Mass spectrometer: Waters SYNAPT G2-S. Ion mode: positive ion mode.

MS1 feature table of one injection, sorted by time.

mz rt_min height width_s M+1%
290.1337 1.41 3.1e3 29 -
626.9964 1.41 2.8e3 29 25
589.0417 1.41 2.5e3 21 -
744.0818 1.41 1.9e3 26 -
119.0726 1.41 1.8e3 16 -
204.0333 1.41 1.7e3 16 -
428.1259 1.41 1.6e3 29 -
361.2063 1.41 1.6e3 41 -
121.0651 1.41 1.5e3 21 -
619.9721 1.41 1.3e3 26 -
107.0494 1.41 1.3e3 21 -
481.9534 1.41 1.3e3 38 -
480.9465 1.41 1.1e3 29 -
686.0911 1.41 1.1e3 29 -
648.9798 1.41 9.7e2 26 -
484.0365 1.41 9.3e2 26 -
464.9443 1.41 8.7e2 26 -
220.9996 1.41 6.5e2 17 -
210.0497 1.49 8.1e3 26 -
630.0678 1.49 6.4e3 29 20
292.1169 1.49 6.1e3 43 22
668.0219 1.49 4.6e3 29 28
175.0073 1.49 3.4e3 21 -
149.0601 1.49 2.9e3 21 -
626.9930 1.49 2.6e3 38 26
353.1114 1.49 2.6e3 29 -
188.0682 1.49 2.6e3 21 -
131.0497 1.49 2.5e3 16 -
450.0169 1.49 2.4e3 41 -
633.0038 1.49 2.2e3 26 -
369.1116 1.49 1.9e3 16 -
204.0866 1.49 1.5e3 29 -
405.0075 1.49 1.4e3 34 -
444.0296 1.49 1.3e3 38 -
314.0834 1.49 1.3e3 24 -
664.1126 1.55 9.8e3 38 -
652.0492 1.55 8.9e3 33 23
556.1352 1.55 7.7e3 29 -
611.0231 1.55 7.4e3 26 26
295.0585 1.55 6.2e3 34 -
333.0851 1.55 5.9e3 21 -
312.1155 1.55 4.5e3 21 -
379.1199 1.55 4.5e3 29 -
212.0526 1.55 3.4e3 24 -
334.0911 1.55 3.0e3 26 -
264.1223 1.55 3.0e3 33 -
226.0443 1.55 2.8e3 21 -
674.0313 1.55 2.7e3 21 -
468.0631 1.55 2.7e3 21 -
277.0479 1.55 2.5e3 34 -
564.0470 1.55 2.4e3 24 -
660.9977 1.55 2.4e3 29 63
427.0939 1.55 2.3e3 33 -
161.0924 1.55 2.1e3 21 -
204.0620 1.55 2.0e3 21 -
369.2125 1.55 2.0e3 26 -
335.1260 1.55 1.9e3 17 -
596.1654 1.55 1.7e3 21 -
226.0233 1.55 1.7e3 21 -
328.1373 1.55 1.6e3 41 -
536.1008 1.55 1.6e3 17 -
448.9721 1.55 1.4e3 29 -
395.0950 1.55 1.3e3 26 -
594.0884 1.55 1.2e3 26 -
586.0287 1.55 9.6e2 29 -
178.0858 1.55 8.0e2 26 -
350.1198 1.61 9.8e3 29 27
462.0551 1.61 4.7e3 29 28
578.1174 1.61 4.5e3 24 -
113.0348 1.61 3.5e3 29 -
176.0658 1.61 3.4e3 21 -
289.0410 1.61 3.4e3 24 -
259.0377 1.61 3.2e3 29 -
366.0920 1.61 2.8e3 29 40
135.0167 1.61 2.1e3 21 -
680.2024 1.61 1.8e3 26 -
204.0433 1.61 1.6e3 16 -
238.9751 1.61 1.3e3 21 -
725.0137 1.61 1.1e3 21 -
319.0973 1.61 9.9e2 24 -
300.2019 1.61 9.4e2 51 -
466.0122 1.61 8.8e2 53 -
106.0290 1.69 7.7e3 17 -
366.1117 1.69 5.4e3 33 19
701.0833 1.69 3.4e3 17 -
308.1123 1.69 2.4e3 24 -
342.0704 1.69 2.0e3 21 -
329.0282 1.69 1.9e3 24 -
633.1217 1.69 1.7e3 22 -
124.0396 1.69 1.5e3 21 -
358.0458 1.69 1.4e3 21 -
280.1172 1.69 1.2e3 21 -
808.0082 1.69 1.2e3 43 -
298.9964 1.69 1.1e3 21 -
689.0555 1.75 9.3e3 38 -
688.0497 1.75 9.3e3 38 -
695.0708 1.75 7.5e3 38 -
711.0374 1.75 3.1e3 38 44
253.1180 1.75 2.6e3 17 -
189.0750 1.75 2.2e3 29 -
